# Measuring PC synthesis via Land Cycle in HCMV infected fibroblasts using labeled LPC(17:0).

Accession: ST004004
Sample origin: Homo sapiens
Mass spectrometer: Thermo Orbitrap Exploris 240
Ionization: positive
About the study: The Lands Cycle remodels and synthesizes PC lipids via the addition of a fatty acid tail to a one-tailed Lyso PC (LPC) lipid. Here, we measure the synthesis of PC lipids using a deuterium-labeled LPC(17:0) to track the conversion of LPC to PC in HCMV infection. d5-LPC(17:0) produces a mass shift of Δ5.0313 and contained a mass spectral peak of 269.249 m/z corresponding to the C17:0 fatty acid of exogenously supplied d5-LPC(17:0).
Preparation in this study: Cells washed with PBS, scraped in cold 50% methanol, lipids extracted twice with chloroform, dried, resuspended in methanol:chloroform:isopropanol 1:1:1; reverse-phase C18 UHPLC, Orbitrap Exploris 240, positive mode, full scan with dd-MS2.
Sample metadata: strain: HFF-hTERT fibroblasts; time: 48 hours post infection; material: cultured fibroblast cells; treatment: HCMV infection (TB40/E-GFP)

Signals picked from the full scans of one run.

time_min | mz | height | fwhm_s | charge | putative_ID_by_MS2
6.74 | 793.543 | 1.6e6 | 7 | 1 |
6.75 | 928.591 | 1.1e6 | 5 | 1 | PI 40:6, C49H83O13P [M+NH4]+
6.75 | 726.059 | 1.0e6 | 5 | - |
6.76 | 725.556 | 2.5e7 | 6 | 1 |
6.76 | 764.639 | 3.0e6 | 6 | 1 |
6.76 | 741.527 | 1.0e6 | 8 | - |
6.76 | 664.527 | 8.5e5 | 6 | - | C36H75NO7P+
6.77 | 703.574 | 3.8e8 | 6 | 1 |
6.77 | 718.538 | 3.0e7 | 8 | 1 |
6.77 | 887.564 | 2.9e6 | 4 | 1 |
6.77 | 627.534 | 2.6e6 | 5 | 1 | C41H71O4+
6.77 | 729.570 | 2.2e6 | 6 | - |
6.77 | 740.520 | 1.2e6 | 12 | - |
6.77 | 1406.143 | 8.5e5 | 3 | 1 |
6.79 | 904.590 | 1.1e7 | 5 | 1 |
6.79 | 909.546 | 5.0e6 | 5 | 1 |
6.79 | 531.445 | 2.6e6 | 9 | - |
6.79 | 931.527 | 9.3e5 | 6 | 1 |
6.81 | 776.580 | 1.6e6 | 6 | 1 |
6.81 | 616.541 | 7.0e5 | 9 | - |
6.82 | 722.553 | 2.3e6 | 4 | 1 |
6.82 | 700.572 | 2.1e6 | 4 | 1 | HexCer 34:1;O2, C40H77NO8 [M+H]+
6.82 | 682.561 | 8.0e5 | 4 | - | C40H76NO7+
6.84 | 530.441 | 7.8e6 | 9 | - |
6.84 | 535.397 | 1.8e6 | 9 | 1 |
6.84 | 892.591 | 8.3e5 | 4 | 1 |
6.85 | 762.528 | 3.1e6 | 15 | - | PS 34:1, C40H76NO10P [M+H]+
6.86 | 1261.814 | 9.6e5 | 5 | 1 |
6.87 | 706.538 | 1.4e8 | 7 | 1 |
6.87 | 780.554 | 1.6e7 | 8 | 1 |
6.87 | 614.535 | 7.1e6 | 9 | 1 |
6.87 | 728.520 | 6.2e6 | 7 | 1 |
6.87 | 369.300 | 4.6e6 | 10 | 1 | C22H41O4+
6.87 | 600.520 | 1.4e6 | 10 | - |
6.87 | 930.606 | 1.4e6 | 5 | 1 |
6.87 | 572.488 | 7.8e5 | 10 | 1 |
6.88 | 738.507 | 1.6e6 | 4 | 1 | C41H73NO8P+
6.89 | 763.531 | 1.3e6 | 20 | - |
6.89 | 784.510 | 1.2e6 | 11 | - |
6.89 | 796.507 | 1.1e6 | 6 | 1 |
6.90 | 769.558 | 8.7e5 | 9 | - |
6.91 | 729.591 | 4.0e6 | 7 | 1 | C41H82N2O6P+
6.92 | 736.586 | 1.4e6 | 7 | 1 |
6.92 | 510.488 | 7.4e5 | 4 | 1 | Cer 32:1;O2, C32H63NO3 [M+H]+
6.93 | 744.553 | 1.2e7 | 11 | 1 |
6.93 | 492.477 | 2.5e6 | 4 | 1 |
6.93 | 768.554 | 1.7e6 | 9 | - |
6.96 | 705.591 | 5.7e7 | 5 | 1 |
6.96 | 756.554 | 1.9e7 | 8 | 1 | C42H78NO8P [M+H]+
6.96 | 727.573 | 5.1e6 | 6 | 1 |
6.96 | 858.526 | 7.0e5 | 11 | 1 | C46H78NO10P [M+Na]+
6.97 | 690.507 | 6.9e6 | 6 | 1 |
6.97 | 397.331 | 3.2e6 | 6 | 1 | C24H45O4+
6.97 | 836.544 | 2.8e6 | 9 | - | PS 40:6, C46H78NO10P [M+H]+
6.97 | 425.362 | 2.8e6 | 6 | 1 | C26H49O4+
6.97 | 591.459 | 2.1e6 | 6 | 1 |
6.97 | 810.526 | 7.4e5 | 12 | 1 |
6.98 | 586.504 | 1.4e7 | 6 | 1 | C34H64O6 [M+NH4]+
6.98 | 670.598 | 1.3e7 | 6 | 1 | C40H80NO6+
6.98 | 656.583 | 1.9e6 | 5 | 1 |
6.98 | 712.488 | 1.7e6 | 5 | 1 |
6.98 | 1464.099 | 1.7e6 | 6 | 1 |
6.98 | 628.551 | 1.2e6 | 7 | - |
6.98 | 678.542 | 7.7e5 | 4 | 1 |
7.00 | 739.572 | 7.6e5 | 7 | 1 |
7.01 | 732.553 | 4.7e8 | 9 | 1 |
7.01 | 754.535 | 2.3e7 | 8 | 1 |
7.01 | 717.590 | 8.1e6 | 8 | 1 |
7.01 | 822.524 | 2.6e6 | 7 | 1 |
7.01 | 755.038 | 1.8e6 | 5 | 1 |
7.01 | 743.545 | 1.6e6 | 6 | 2 |
7.01 | 795.573 | 9.7e5 | 11 | - |
7.01 | 751.529 | 7.1e5 | 5 | 2 |
7.02 | 762.602 | 9.5e5 | 5 | 1 |
7.02 | 770.508 | 7.9e5 | 8 | - |
7.07 | 911.562 | 4.1e6 | 5 | 1 | C47H85O13P [M+Na]+
7.07 | 887.562 | 1.7e6 | 5 | 1 | C45H85O13P [M+Na]+
7.07 | 933.544 | 7.1e5 | 4 | - |
7.08 | 906.606 | 1.8e7 | 4 | 1 | PI 38:3, C47H85O13P [M+NH4]+
7.08 | 889.580 | 6.3e6 | 3 | 1 |
7.08 | 882.606 | 6.2e6 | 4 | 1 |
7.08 | 629.550 | 6.0e6 | 4 | 1 |
7.08 | 518.493 | 3.9e6 | 3 | 1 | C34H64NO2+
7.08 | 605.550 | 3.5e6 | 4 | 1 | C39H73O4+
7.08 | 788.544 | 3.0e6 | 9 | 1 | PS 36:2, C42H78NO10P [M+H]+
7.08 | 865.579 | 2.2e6 | 4 | 1 | C45H85O13P [M+H]+
7.08 | 794.569 | 2.1e6 | 11 | - | C45H80NO8P [M+H]+
7.08 | 536.503 | 1.9e6 | 8 | 1 |
7.08 | 837.547 | 1.6e6 | 17 | - |
7.08 | 1483.937 | 1.5e6 | 3 | 1 |
7.08 | 776.544 | 1.1e6 | 11 | 1 | C41H78NO10P [M+H]+
7.09 | 806.569 | 3.0e7 | 7 | 1 | PC 38:6, C46H80NO8P [M+H]+
7.09 | 716.522 | 1.3e7 | 7 | - | C39H75NO8P+
7.09 | 1466.908 | 1.9e6 | 4 | 1 |
7.09 | 828.551 | 8.9e5 | 9 | - |
7.09 | 1488.892 | 7.4e5 | 4 | 1 |
7.09 | 702.543 | 6.9e5 | 10 | - |
7.12 | 764.522 | 1.5e7 | 6 | 1 | C43H75NO8P+
7.13 | 720.554 | 3.4e7 | 7 | 1 |
7.13 | 761.578 | 7.3e6 | 9 | 1 |
7.13 | 1237.814 | 4.0e6 | 6 | 1 |
7.13 | 786.504 | 1.8e6 | 4 | 1 |
7.13 | 932.622 | 1.5e6 | 6 | 1 | PI 40:4, C49H87O13P [M+NH4]+
7.13 | 369.352 | 9.2e5 | 7 | - |
7.14 | 717.526 | 5.6e6 | 7 | - |
7.14 | 738.505 | 1.3e6 | 9 | - | C39H74NNaO8P+
7.15 | 435.326 | 6.1e6 | 5 | 1 |
7.15 | 394.222 | 7.8e5 | 27 | - |
7.15 | 554.514 | 7.1e5 | 3 | - |
7.16 | 758.569 | 3.2e8 | 10 | 1 | PC 34:2, C42H80NO8P [M+H]+
7.16 | 782.569 | 9.7e7 | 6 | 1 |
7.16 | 740.522 | 2.3e7 | 4 | 1 |
7.16 | 1263.830 | 2.0e7 | 3 | 1 |
7.16 | 722.512 | 1.5e7 | 4 | 1 | C41H73NO7P+
7.16 | 814.559 | 4.8e6 | 6 | 1 |
7.16 | 804.551 | 3.5e6 | 7 | 1 |
7.16 | 838.559 | 2.2e6 | 8 | 1 |
7.16 | 1280.856 | 1.1e6 | 3 | 1 |
7.16 | 714.543 | 8.3e5 | 11 | - |
7.17 | 780.551 | 1.0e7 | 8 | 1 | C42H80NNaO8P+
7.17 | 690.543 | 3.7e6 | 7 | 1 | C38H77NO7P+
7.17 | 1285.811 | 3.3e6 | 4 | 1 |
7.17 | 908.621 | 2.1e6 | 7 | - |
7.17 | 762.503 | 1.9e6 | 5 | 1 |
7.17 | 744.494 | 1.3e6 | 6 | 1 | C41H72NNaO7P+
7.17 | 848.539 | 7.1e5 | 9 | - |
7.18 | 506.493 | 1.8e6 | 4 | 1 | C33H65NO3 [M+H-H2O]+
7.18 | 524.504 | 8.4e5 | 4 | 1 |
7.19 | 920.621 | 1.1e6 | 5 | 1 | PI 39:3, C48H87O13P [M+NH4]+
7.20 | 832.585 | 1.3e7 | 7 | 1 | C48H82NO8P [M+H]+
7.20 | 770.569 | 4.3e6 | 15 | 1 |
7.20 | 812.518 | 7.7e5 | 3 | 1 |
7.21 | 790.537 | 4.4e6 | 6 | 1 | C45H77NO8P+
7.21 | 766.572 | 1.2e6 | 6 | 1 | C44H81NO7P+
7.21 | 909.626 | 1.1e6 | 6 | 1 |
7.22 | 692.559 | 3.2e6 | 7 | 1 | C38H78NO7P [M+H]+
7.22 | 719.606 | 2.4e6 | 6 | 1 | C40H83N2O6P [M+H]+
7.22 | 913.576 | 8.0e5 | 7 | - |
7.23 | 746.569 | 1.2e8 | 7 | 1 |
7.23 | 704.523 | 2.7e6 | 5 | 1 |
7.26 | 808.585 | 4.9e7 | 9 | 1 |
7.26 | 731.606 | 2.5e7 | 6 | 1 |
7.26 | 766.538 | 1.4e7 | 6 | 1 | C43H77NO8P+
7.26 | 788.519 | 2.6e6 | 6 | 1 |
7.26 | 830.567 | 2.0e6 | 11 | 1 |
7.26 | 743.541 | 1.3e6 | 11 | - |
7.27 | 790.559 | 1.4e7 | 14 | 1 |
7.27 | 812.542 | 4.4e6 | 12 | - |
7.27 | 536.165 | 3.0e6 | 4 | 1 |
7.27 | 753.588 | 1.6e6 | 6 | 1 | C41H83N2NaO6P+
7.28 | 674.512 | 2.0e6 | 7 | 1 |
7.28 | 834.525 | 1.1e6 | 11 | 1 |
7.28 | 503.107 | 6.9e5 | 4 | 1 |
7.31 | 813.545 | 2.2e6 | 12 | - |
7.34 | 716.559 | 7.2e6 | 11 | 1 | C40H78NO7P [M+H]+
7.35 | 730.538 | 2.3e6 | 7 | 1 | C40H77NO8P+
7.35 | 792.562 | 2.0e6 | 12 | - |
7.35 | 795.571 | 1.0e6 | 7 | - |
7.35 | 820.584 | 9.0e5 | 14 | - |
7.35 | 778.537 | 8.5e5 | 4 | 1 |
7.36 | 692.523 | 7.1e5 | 5 | 1 |
7.36 | 824.540 | 7.1e5 | 6 | 1 |
7.37 | 563.428 | 4.0e6 | 5 | 1 |
7.37 | 794.626 | 3.1e6 | 7 | 1 |
7.38 | 734.569 | 1.7e8 | 7 | 1 |
7.38 | 772.585 | 4.9e7 | 8 | 1 | C43H83NO8P+
7.38 | 558.473 | 2.3e7 | 6 | 1 |
7.38 | 642.567 | 1.7e7 | 6 | 1 |
7.38 | 397.331 | 1.3e7 | 6 | 1 |
7.38 | 756.551 | 6.3e6 | 6 | 1 |
7.38 | 796.585 | 4.8e6 | 9 | 1 | C45H82NO8P [M+H]+
7.38 | 628.551 | 3.1e6 | 6 | 1 |
7.38 | 600.520 | 1.9e6 | 7 | 1 |
7.39 | 748.528 | 2.5e7 | 5 | 1 |
7.39 | 770.509 | 5.1e6 | 4 | 1 |
7.39 | 369.300 | 4.7e6 | 6 | 1 | C22H41O4+
7.39 | 794.567 | 2.2e6 | 7 | - |
7.39 | 840.574 | 8.0e5 | 15 | - |
7.40 | 757.621 | 1.5e6 | 7 | 1 | C43H86N2O6P+
7.41 | 835.604 | 4.2e6 | 8 | - |
7.41 | 425.362 | 1.1e6 | 7 | - |
7.41 | 705.562 | 1.0e6 | 7 | - |
7.42 | 784.585 | 6.4e7 | 15 | 1 | C44H82NO8P [M+H]+
7.42 | 718.574 | 1.4e7 | 7 | 1 |
7.42 | 766.574 | 7.7e6 | 7 | 1 |
7.42 | 746.510 | 4.3e6 | 5 | 1 |
7.42 | 721.645 | 2.6e6 | 4 | 1 |
7.42 | 742.574 | 2.5e6 | 7 | 1 | PC O-34:3, C42H80NO7P [M+H]+
7.42 | 1508.099 | 2.4e6 | 4 | 1 |
7.42 | 700.528 | 1.9e6 | 10 | 1 |
7.42 | 934.638 | 7.1e5 | 4 | - |
7.42 | 1472.047 | 6.9e5 | 3 | - |
7.43 | 724.527 | 5.3e7 | 4 | 1 | C41H75NO7P+
7.43 | 520.509 | 3.0e7 | 5 | 1 | C34H66NO2+
7.43 | 538.519 | 1.5e7 | 4 | 1 | Cer 34:1;O2, C34H67NO3 [M+H]+
7.43 | 1484.105 | 5.1e6 | 4 | 1 |
7.43 | 639.640 | 2.6e6 | 4 | 1 |
7.43 | 560.501 | 2.3e6 | 5 | 1 |
7.43 | 1320.078 | 1.7e6 | 4 | 1 |
7.43 | 706.573 | 1.6e6 | 8 | - |
7.43 | 1494.148 | 1.6e6 | 4 | 1 |
7.43 | 1544.160 | 1.5e6 | 5 | 1 |
7.43 | 820.642 | 1.4e6 | 5 | 1 |
7.43 | 564.516 | 1.3e6 | 3 | - |
7.43 | 625.623 | 8.5e5 | 4 | - |
7.44 | 733.621 | 4.5e6 | 5 | - | C41H85N2O6P [M+H]+
7.44 | 704.558 | 2.0e6 | 6 | - |
7.44 | 1506.086 | 1.6e6 | 5 | 1 |
7.44 | 502.498 | 1.5e6 | 4 | - |
7.44 | 1298.096 | 9.9e5 | 3 | - |
7.45 | 822.600 | 2.0e6 | 12 | - |
7.45 | 798.540 | 1.3e6 | 8 | 1 |
7.46 | 760.585 | 1.2e9 | 7 | 1 |
7.46 | 1520.162 | 1.5e7 | 5 | 1 |
7.46 | 742.540 | 3.6e6 | 5 | - | C41H77NO8P+
7.46 | 769.593 | 3.0e6 | 12 | - |
7.46 | 1500.095 | 1.6e6 | 4 | 1 |
7.46 | 1162.855 | 1.1e6 | 5 | - |
7.46 | 816.574 | 1.1e6 | 12 | - |
7.46 | 1132.771 | 9.6e5 | 5 | 1 |
7.46 | 1151.364 | 8.2e5 | 4 | 2 |
7.47 | 718.538 | 4.1e7 | 5 | 1 | C39H77NO8P+
7.47 | 744.589 | 5.7e6 | 10 | 1 |
7.47 | 1478.114 | 3.5e6 | 4 | 1 |
7.47 | 577.518 | 1.6e6 | 5 | - |
7.47 | 1535.122 | 1.4e6 | 5 | - |
7.47 | 796.525 | 1.3e6 | 6 | - |
7.47 | 1468.924 | 1.1e6 | 4 | - |
7.47 | 1436.067 | 9.2e5 | 3 | - |
7.47 | 1443.062 | 8.8e5 | 4 | - |
7.47 | 783.637 | 6.9e5 | 12 | - |
7.48 | 782.567 | 3.1e7 | 8 | 1 | C42H82NNaO8P+
7.48 | 774.543 | 9.4e6 | 5 | 1 | C45H77NO7P+
7.48 | 771.576 | 2.7e6 | 7 | 2 |
7.48 | 763.626 | 2.7e6 | 5 | 1 |
7.48 | 1542.145 | 1.0e6 | 7 | 1 |
7.48 | 817.579 | 9.1e5 | 16 | - |
7.48 | 707.578 | 9.1e5 | 7 | - |
7.49 | 740.520 | 4.0e6 | 6 | 1 |
7.49 | 823.604 | 8.1e5 | 12 | - |
7.49 | 851.558 | 7.5e5 | 8 | - |
7.50 | 663.454 | 9.1e6 | 5 | 1 |
7.50 | 768.589 | 6.2e6 | 10 | - | PC O-36:4, C44H82NO7P [M+H]+
7.50 | 764.573 | 2.8e6 | 4 | 1 |
7.50 | 680.480 | 2.7e6 | 4 | 1 |
7.50 | 804.622 | 1.3e6 | 8 | 1 |
7.50 | 712.528 | 1.1e6 | 4 | - |
7.51 | 748.585 | 1.3e7 | 12 | 1 | C41H83NO8P+
7.51 | 792.590 | 4.0e6 | 12 | 1 | PC O-38:6, C46H82NO7P [M+H]+
7.51 | 1510.121 | 3.1e6 | 4 | 1 |
7.51 | 818.606 | 2.4e6 | 9 | 1 |
7.51 | 783.068 | 1.6e6 | 8 | - |
7.51 | 1533.105 | 1.2e6 | 4 | 1 |
7.51 | 1570.177 | 1.0e6 | 7 | - |
7.51 | 1528.131 | 9.2e5 | 7 | - |
7.51 | 1311.852 | 7.8e5 | 3 | - |
7.51 | 745.621 | 7.4e5 | 5 | - |
7.52 | 750.543 | 3.2e7 | 5 | 1 | C43H77NO7P+
7.52 | 772.525 | 3.4e6 | 5 | 1 |
7.52 | 850.554 | 1.3e6 | 9 | - |
7.52 | 796.077 | 8.6e5 | 7 | - |
7.52 | 688.528 | 8.0e5 | 9 | - |
7.53 | 1354.894 | 1.3e6 | 6 | 1 |
7.54 | 1546.178 | 3.7e6 | 6 | - |
7.54 | 1337.866 | 2.4e6 | 5 | 1 |
7.54 | 1287.827 | 1.7e6 | 5 | 1 |
7.55 | 1359.849 | 2.6e6 | 6 | 1 |
7.55 | 785.085 | 1.1e6 | 6 | - |
7.55 | 1494.089 | 8.1e5 | 6 | 1 |
7.56 | 1265.845 | 7.4e6 | 5 | 1 |
7.56 | 565.567 | 1.9e6 | 4 | 1 |
7.56 | 730.574 | 1.5e6 | 9 | 1 |
7.56 | 733.594 | 1.2e6 | 7 | - |
7.56 | 1526.115 | 1.1e6 | 4 | 1 |
7.56 | 1120.772 | 8.6e5 | 4 | - |
7.56 | 830.639 | 6.8e5 | 4 | - |
7.57 | 786.600 | 6.8e8 | 6 | 1 |
7.57 | 744.554 | 5.6e7 | 4 | 1 |
7.57 | 808.582 | 1.8e7 | 10 | 1 | C44H84NNaO8P+
7.57 | 794.605 | 1.0e7 | 9 | 1 | PC O-38:5, C46H84NO7P [M+H]+
7.57 | 766.536 | 5.3e6 | 7 | 1 |
7.57 | 1547.183 | 3.4e6 | 7 | 1 |
7.57 | 1504.132 | 2.0e6 | 4 | 1 |
7.57 | 1552.129 | 1.8e6 | 4 | 1 |
7.57 | 1488.100 | 1.7e6 | 3 | 1 |
7.57 | 603.534 | 1.4e6 | 4 | 1 |
7.57 | 1291.861 | 1.2e6 | 2 | - |
7.57 | 1536.132 | 1.2e6 | 5 | 1 |
7.58 | 834.601 | 1.6e7 | 7 | 1 |
7.58 | 792.553 | 1.4e7 | 4 | 1 |
7.58 | 798.600 | 7.8e6 | 12 | 1 |
7.58 | 1572.194 | 3.6e6 | 4 | 1 |
7.58 | 1530.146 | 2.8e6 | 4 | 1 |
7.58 | 845.675 | 1.2e6 | 3 | - |
7.58 | 824.557 | 1.0e6 | 5 | 1 |
7.58 | 1578.146 | 9.2e5 | 6 | 1 |
7.58 | 831.641 | 6.9e5 | 4 | - |
7.59 | 732.589 | 2.3e6 | 9 | - |
7.59 | 814.535 | 1.6e6 | 4 | 1 |
7.59 | 546.524 | 8.7e5 | 4 | - |
7.60 | 776.560 | 2.7e6 | 6 | 1 | C45H79NO7P+
7.60 | 809.085 | 9.5e5 | 5 | - |
7.61 | 540.535 | 5.5e6 | 5 | 1 |
7.61 | 762.543 | 1.1e6 | 5 | - |
7.61 | 1534.086 | 7.3e5 | 4 | 1 |
7.62 | 1512.097 | 9.4e5 | 6 | 1 |
7.63 | 790.535 | 6.2e6 | 5 | 1 |
7.63 | 1576.129 | 8.1e5 | 5 | 1 |
7.64 | 768.554 | 4.2e7 | 5 | 1 |
7.64 | 1554.145 | 1.9e6 | 7 | 1 |
7.64 | 1536.098 | 1.6e6 | 5 | 1 |
7.64 | 1558.085 | 1.0e6 | 4 | 1 |
7.65 | 810.601 | 6.7e7 | 9 | 1 |
7.65 | 718.574 | 1.2e7 | 9 | 1 | C40H80NO7P [M+H]+
7.65 | 832.583 | 2.6e6 | 7 | 1 |
7.65 | 860.616 | 1.9e6 | 6 | 1 |
7.65 | 676.527 | 1.3e6 | 6 | 1 | C37H74NO7P [M+H]+
7.65 | 876.570 | 9.7e5 | 11 | - |
7.65 | 842.591 | 8.4e5 | 15 | 1 |
7.65 | 627.535 | 7.5e5 | 5 | - |
7.65 | 714.542 | 6.9e5 | 4 | - |
7.66 | 738.543 | 2.5e6 | 9 | 1 | C42H77NO7P+
7.66 | 820.621 | 1.3e6 | 10 | 1 | PC O-40:6, C48H86NO7P [M+H]+
7.68 | 534.524 | 1.3e6 | 4 | 1 | Cer 35:1;O2, C35H69NO3 [M+H-H2O]+
7.69 | 809.653 | 1.9e6 | 9 | - |
7.69 | 754.536 | 1.2e6 | 5 | 1 | C40H78NNaO8P+
7.70 | 816.550 | 1.2e6 | 5 | 1 |
7.71 | 794.569 | 4.8e6 | 6 | 1 | C45H81NO8P+
7.72 | 764.640 | 9.1e6 | 6 | 1 |
7.72 | 748.525 | 3.0e6 | 6 | 1 |
7.72 | 796.582 | 3.0e6 | 9 | 1 |
7.72 | 1108.771 | 2.3e6 | 4 | 1 |
7.72 | 1130.753 | 1.9e6 | 4 | 1 |
7.72 | 810.655 | 8.5e5 | 6 | 1 |
7.72 | 858.598 | 8.1e5 | 8 | 1 |
7.73 | 774.601 | 4.4e7 | 10 | 1 |
7.73 | 726.543 | 1.2e7 | 6 | 1 |
7.73 | 824.616 | 2.2e6 | 11 | 1 | C47H87NO8P+
7.74 | 836.616 | 1.2e7 | 9 | 1 |
7.74 | 724.525 | 6.1e6 | 6 | 1 | C39H76NO7P [M+Na]+
7.74 | 537.535 | 3.9e6 | 5 | 1 |
7.74 | 797.652 | 1.0e6 | 9 | 1 |
7.75 | 702.543 | 2.6e7 | 6 | 1 | C39H76NO7P [M+H]+
7.75 | 720.590 | 8.1e6 | 9 | 1 | C40H83NO7P+
7.75 | 638.656 | 8.4e5 | 5 | 1 |
7.75 | 611.185 | 8.4e5 | 6 | 1 |
7.75 | 1404.079 | 8.0e5 | 4 | 1 |
7.76 | 759.637 | 5.9e6 | 6 | 1 | C43H88N2O6P+
7.76 | 610.184 | 1.3e6 | 5 | - |
7.78 | 614.535 | 1.2e7 | 5 | 1 |
7.78 | 1134.787 | 1.0e7 | 4 | 1 |
7.78 | 1156.768 | 7.4e6 | 4 | 1 |
7.78 | 700.636 | 1.2e6 | 5 | 1 |
7.78 | 766.572 | 1.0e6 | 9 | 1 |
7.78 | 746.508 | 1.0e6 | 6 | 1 |
7.78 | 1151.813 | 7.9e5 | 5 | 1 |
7.78 | 1182.765 | 7.5e5 | 4 | 1 |
7.80 | 619.491 | 2.0e6 | 6 | 1 |
7.81 | 812.616 | 4.6e7 | 15 | 1 | C46H86NO8P [M+H]+
7.81 | 744.590 | 2.1e7 | 8 | 1 |
7.81 | 800.616 | 1.6e7 | 9 | 1 | C45H86NO8P [M+H]+
7.81 | 698.629 | 1.1e7 | 5 | 1 |
7.81 | 684.613 | 2.1e6 | 5 | 1 |
7.81 | 453.394 | 1.5e6 | 6 | 1 | C28H53O4+
7.81 | 720.554 | 1.0e6 | 6 | 1 |
7.81 | 863.635 | 9.7e5 | 11 | - |
7.85 | 746.606 | 3.5e7 | 10 | 1 |
7.85 | 728.559 | 1.1e7 | 6 | 1 |
7.85 | 822.598 | 7.4e5 | 9 | 1 |
7.86 | 762.601 | 2.6e7 | 7 | 1 | PC 34:0, C42H84NO8P [M+H]+
7.86 | 785.653 | 1.3e7 | 9 | 1 |
7.86 | 776.559 | 8.7e6 | 5 | 1 |
7.86 | 770.605 | 5.4e6 | 14 | 1 |
7.86 | 750.541 | 3.3e6 | 6 | 1 |
7.86 | 798.541 | 2.5e6 | 4 | 1 | C45H78NNaO7P+
7.86 | 807.635 | 1.2e6 | 7 | 1 | C45H89N2NaO6P+
7.87 | 740.559 | 1.1e6 | 10 | 1 |
7.89 | 670.598 | 2.2e7 | 5 | 1 |
7.89 | 591.459 | 5.4e6 | 5 | 1 |
7.89 | 656.582 | 4.4e6 | 5 | 1 |
7.89 | 774.541 | 3.9e6 | 6 | 1 |
7.89 | 628.551 | 2.6e6 | 6 | - |
7.89 | 862.632 | 1.5e6 | 12 | - | C50H89NO8P+
7.89 | 613.515 | 8.6e5 | 5 | - |
7.89 | 796.523 | 7.4e5 | 7 | - |
7.89 | 607.434 | 6.9e5 | 6 | - |
7.90 | 586.504 | 3.2e7 | 6 | 1 |
7.90 | 752.559 | 1.7e7 | 6 | 1 | C43H79NO7P+
7.90 | 397.331 | 7.5e6 | 5 | 1 | C24H45O4+
7.90 | 425.363 | 6.6e6 | 6 | 1 | C26H49O4+
7.91 | 792.550 | 2.9e6 | 6 | 1 | C43H80NNaO8P+
7.91 | 369.300 | 2.1e6 | 6 | 1 | C22H41O4+
7.92 | 770.569 | 2.6e7 | 5 | 1 |
7.92 | 1339.882 | 1.9e6 | 4 | 1 |
7.92 | 629.554 | 1.3e6 | 6 | - |
7.92 | 1498.119 | 8.5e5 | 4 | 1 |
7.92 | 734.604 | 7.2e5 | 11 | 1 |
7.93 | 788.616 | 4.8e8 | 8 | 1 | C44H87NO8P+
7.93 | 746.570 | 7.9e7 | 4 | 1 | C41H81NO8P+
7.93 | 811.668 | 3.4e7 | 6 | 1 | SM 42:3;O2, C47H91N2O6P [M+H]+
